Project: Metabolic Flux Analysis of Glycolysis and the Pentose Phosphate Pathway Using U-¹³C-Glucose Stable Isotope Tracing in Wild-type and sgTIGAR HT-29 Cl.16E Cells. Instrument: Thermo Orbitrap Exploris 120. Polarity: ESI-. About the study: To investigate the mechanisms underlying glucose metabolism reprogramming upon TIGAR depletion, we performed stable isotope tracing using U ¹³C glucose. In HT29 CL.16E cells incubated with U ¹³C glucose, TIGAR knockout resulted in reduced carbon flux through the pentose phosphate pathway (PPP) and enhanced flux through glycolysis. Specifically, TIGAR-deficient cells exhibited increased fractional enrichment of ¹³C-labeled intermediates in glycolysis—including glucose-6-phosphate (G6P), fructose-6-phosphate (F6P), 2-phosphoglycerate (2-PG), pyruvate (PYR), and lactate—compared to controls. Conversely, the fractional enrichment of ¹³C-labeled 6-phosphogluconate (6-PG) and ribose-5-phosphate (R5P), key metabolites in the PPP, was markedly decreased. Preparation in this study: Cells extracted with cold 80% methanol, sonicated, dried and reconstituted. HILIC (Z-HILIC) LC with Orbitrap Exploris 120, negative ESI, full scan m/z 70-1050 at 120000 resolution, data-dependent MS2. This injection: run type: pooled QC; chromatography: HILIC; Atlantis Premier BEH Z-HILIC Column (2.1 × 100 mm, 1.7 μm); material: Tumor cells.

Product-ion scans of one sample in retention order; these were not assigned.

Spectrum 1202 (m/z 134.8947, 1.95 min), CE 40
66.0098(62.06), 79.1070(3.27), 92.0259(4.36), 93.0208(26.29), 99.9258(4.23), 108.0316(35.67), 134.8947(100.00)

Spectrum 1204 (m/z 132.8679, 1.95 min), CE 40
118.9514(8.12), 132.8681(100.00)

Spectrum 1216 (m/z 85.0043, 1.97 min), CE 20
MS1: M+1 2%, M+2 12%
60.1408(100.00)

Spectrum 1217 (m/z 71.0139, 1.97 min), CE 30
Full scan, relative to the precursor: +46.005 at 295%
71.0139(100.00)

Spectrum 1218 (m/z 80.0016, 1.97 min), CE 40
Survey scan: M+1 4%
66.6911(3.02), 69.6318(2.77), 80.0017(100.00)

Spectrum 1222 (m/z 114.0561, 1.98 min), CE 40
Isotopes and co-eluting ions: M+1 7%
114.0193(7.51), 114.0562(100.00)

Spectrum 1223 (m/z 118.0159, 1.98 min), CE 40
66.0102(6.59), 74.0249(9.54), 76.0863(4.60), 90.0098(34.67), 100.9263(10.82), 106.0396(3.97), 118.0159(100.00)

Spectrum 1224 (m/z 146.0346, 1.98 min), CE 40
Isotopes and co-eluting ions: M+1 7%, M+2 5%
50.9870(2.19), 61.9884(100.00), 66.0099(33.40), 81.0457(2.37), 92.0129(3.36), 105.9356(2.11), 118.0161(6.99), 119.0240(7.20), 146.0361(26.86)

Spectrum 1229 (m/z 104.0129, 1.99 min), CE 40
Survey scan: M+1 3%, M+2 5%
61.9886(8.26), 70.9561(4.88), 71.0194(4.33), 104.0129(100.00)

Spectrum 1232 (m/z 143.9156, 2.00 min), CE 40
61.9885(100.00), 99.9259(23.54), 117.0212(3.06), 143.9158(3.06)

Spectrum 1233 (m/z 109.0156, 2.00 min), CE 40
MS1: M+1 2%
66.0097(7.07), 75.0607(6.10), 109.0155(100.00)

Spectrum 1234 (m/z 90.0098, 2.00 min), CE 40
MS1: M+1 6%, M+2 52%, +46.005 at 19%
65.3167(7.42), 68.3685(6.79), 85.0329(6.84), 90.0098(100.00)

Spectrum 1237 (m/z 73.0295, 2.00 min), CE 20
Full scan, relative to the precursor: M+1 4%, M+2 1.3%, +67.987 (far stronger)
69.1529(100.00)

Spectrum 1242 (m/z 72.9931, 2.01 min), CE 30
72.9932(13.61), 73.0295(100.00)

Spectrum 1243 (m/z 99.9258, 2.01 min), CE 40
55.7879(6.08), 63.4350(5.12), 66.0968(4.87), 69.7231(5.51), 84.5559(5.88), 99.9258(100.00)

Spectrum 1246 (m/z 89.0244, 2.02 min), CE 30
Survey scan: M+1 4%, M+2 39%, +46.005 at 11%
59.7567(3.20), 75.0565(2.98), 89.0244(100.00)

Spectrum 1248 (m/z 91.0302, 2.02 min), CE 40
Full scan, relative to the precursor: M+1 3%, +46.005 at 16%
50.0038(43.12), 50.0958(7.60), 56.8197(7.34), 65.3653(8.22), 88.0804(8.01), 91.0302(100.00)

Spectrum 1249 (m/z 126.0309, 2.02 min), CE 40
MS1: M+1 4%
72.3721(16.92), 91.3771(17.48), 96.0648(19.10), 126.0311(100.00)

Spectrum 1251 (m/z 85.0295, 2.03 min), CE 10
55.8942(22.49), 57.9934(54.22), 85.0297(100.00)

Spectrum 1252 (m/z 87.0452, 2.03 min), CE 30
72.1199(26.96), 82.2002(35.52), 87.0454(100.00)

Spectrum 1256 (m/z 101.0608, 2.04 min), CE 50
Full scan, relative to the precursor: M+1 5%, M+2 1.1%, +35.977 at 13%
59.0139(14.34), 101.0608(100.00)

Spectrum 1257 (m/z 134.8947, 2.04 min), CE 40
66.0098(58.11), 92.0256(10.71), 93.0209(23.35), 96.9941(3.14), 99.9259(7.01), 108.0316(35.79), 134.8947(100.00)

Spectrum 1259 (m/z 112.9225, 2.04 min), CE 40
68.9959(100.00), 112.9227(9.75)

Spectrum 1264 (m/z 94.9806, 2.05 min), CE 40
76.9699(100.00), 94.9807(90.58)

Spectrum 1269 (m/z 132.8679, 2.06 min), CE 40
130.1232(7.65), 132.8676(100.00)

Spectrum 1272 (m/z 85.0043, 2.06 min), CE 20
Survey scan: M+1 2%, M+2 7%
58.7701(100.00), 80.0808(93.16)

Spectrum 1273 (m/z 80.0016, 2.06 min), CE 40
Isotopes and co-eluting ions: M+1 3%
52.8425(1.99), 57.0108(2.04), 62.1554(2.38), 75.3454(2.04), 80.0016(100.00)

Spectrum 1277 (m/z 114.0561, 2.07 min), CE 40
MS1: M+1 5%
72.1302(3.65), 114.0560(100.00)

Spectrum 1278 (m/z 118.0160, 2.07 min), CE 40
66.0098(9.27), 74.0251(9.74), 90.0097(36.67), 100.9261(9.02), 118.0158(100.00)

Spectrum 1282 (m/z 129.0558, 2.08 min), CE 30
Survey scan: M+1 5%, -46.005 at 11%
85.0294(41.75), 129.0559(100.00)
